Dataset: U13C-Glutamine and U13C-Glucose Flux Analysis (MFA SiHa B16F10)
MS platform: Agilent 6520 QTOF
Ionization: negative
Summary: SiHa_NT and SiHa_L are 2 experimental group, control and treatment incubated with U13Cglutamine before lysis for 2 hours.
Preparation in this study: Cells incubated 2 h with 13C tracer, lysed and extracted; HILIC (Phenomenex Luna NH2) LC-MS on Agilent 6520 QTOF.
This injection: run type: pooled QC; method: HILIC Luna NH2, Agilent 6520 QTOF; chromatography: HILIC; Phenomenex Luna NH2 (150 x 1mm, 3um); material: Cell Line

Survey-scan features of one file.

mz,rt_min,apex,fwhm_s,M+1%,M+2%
465.169,2.82,1.4e3,7,-,-
353.144,2.82,1.2e3,11,-,-
435.271,2.83,2.0e3,8,-,-
155.947,2.83,1.3e3,41,-,-
161.044,2.83,1.2e3,8,-,-
361.007,2.85,3.9e3,109,25,-
389.307,2.85,1.6e3,37,33,-
413.131,2.85,1.3e3,11,-,-
477.103,2.87,2.4e3,22,-,-
491.342,2.87,1.5e3,14,-,-
141.017,2.87,1.3e3,71,-,-
245.078,2.87,1.3e3,7,-,-
1040.038,2.88,3.8e3,420,-,-
367.028,2.88,3.3e3,107,-,-
232.924,2.88,2.7e3,29,-,-
505.354,2.88,1.9e3,15,-,-
982.998,2.88,1.9e3,129,-,-
255.087,2.88,1.4e3,19,-,-
666.058,2.88,1.3e3,12,59,-
220.052,2.90,2.0e3,10,-,-
336.899,2.90,1.6e3,31,34,-
287.002,2.90,1.6e3,5,-,-
471.079,2.90,1.5e3,28,-,-
393.231,2.90,1.2e3,11,-,-
588.439,2.92,1.5e3,20,-,-
116.929,2.92,1.2e3,30,-,-
489.277,2.93,2.5e3,18,-,-
562.378,2.93,2.2e3,14,42,-
736.535,2.93,1.7e3,17,-,-
719.526,2.93,1.2e3,17,-,-
263.102,2.93,1.2e3,6,-,-
477.101,2.95,2.4e3,75,-,-
548.362,2.95,1.8e3,16,-,-
401.136,2.95,1.3e3,23,-,-
366.030,2.95,1.2e3,25,-,-
747.554,2.95,1.2e3,5,-,-
319.008,2.95,1.1e3,22,-,-
265.149,2.97,2.3e3,14,-,-
284.039,2.97,1.7e3,52,-,-
433.139,2.97,1.6e3,20,-,-
534.346,2.97,1.3e3,23,-,-
345.125,2.97,1.3e3,22,-,-
735.539,2.98,3.9e3,21,-,-
285.043,2.98,3.8e3,90,-,-
219.044,2.98,1.2e3,19,-,-
520.329,2.98,1.1e3,14,-,-
614.455,3.00,2.3e3,20,-,-
745.547,3.00,2.1e3,11,-,-
305.012,3.00,2.0e3,10,-,-
705.993,3.00,1.5e3,43,-,-
377.269,3.00,1.3e3,10,-,-
259.113,3.00,1.2e3,19,-,-
771.559,3.00,1.2e3,9,-,-
211.075,3.02,2.6e3,14,-,-
282.033,3.02,2.5e3,24,-,-
555.158,3.02,1.5e3,21,-,-
439.271,3.02,1.4e3,12,-,-
659.511,3.02,1.3e3,21,-,-
870.532,3.02,1.3e3,22,-,-
365.211,3.02,1.3e3,10,-,-
413.127,3.03,1.6e3,15,-,-
841.508,3.03,1.5e3,21,67,-
871.530,3.03,1.3e3,21,70,-
775.562,3.03,1.2e3,19,-,-
335.225,3.05,2.7e3,15,35,-
490.351,3.05,2.0e3,16,-,-
685.527,3.05,1.7e3,24,47,-
560.183,3.05,1.6e3,15,-,-
615.455,3.05,1.2e3,20,-,-
351.219,3.07,2.4e3,15,-,-
818.508,3.07,1.8e3,18,-,-
469.287,3.07,1.7e3,13,-,-
381.231,3.08,3.8e3,17,-,-
425.257,3.08,2.4e3,17,38,-
395.249,3.08,2.4e3,15,23,-
869.526,3.08,2.0e3,20,-,-
843.517,3.08,2.0e3,23,71,-
263.101,3.08,1.4e3,11,-,-
401.132,3.08,1.2e3,12,-,-
409.231,3.10,2.3e3,12,-,-
806.989,3.10,1.4e3,95,-,-
120.039,3.10,1.4e3,24,-,-
506.320,3.10,1.4e3,24,-,-
263.098,3.10,1.4e3,21,-,-
817.503,3.12,2.9e3,20,-,-
429.081,3.12,2.4e3,12,31,-
705.987,3.12,1.5e3,12,-,-
247.047,3.12,1.2e3,53,-,-
791.488,3.13,3.5e3,21,63,-
561.178,3.13,3.1e3,41,-,-
323.193,3.13,1.7e3,10,-,-
562.191,3.13,1.2e3,57,-,-
526.294,3.15,3.4e3,17,-,-
287.002,3.15,1.8e3,11,-,-
529.305,3.15,1.4e3,20,-,-
253.020,3.15,1.2e3,24,-,-
528.310,3.15,1.2e3,11,-,-
323.187,3.17,1.9e3,10,-,-
554.186,3.17,1.4e3,29,-,-
493.332,3.17,1.3e3,10,-,-
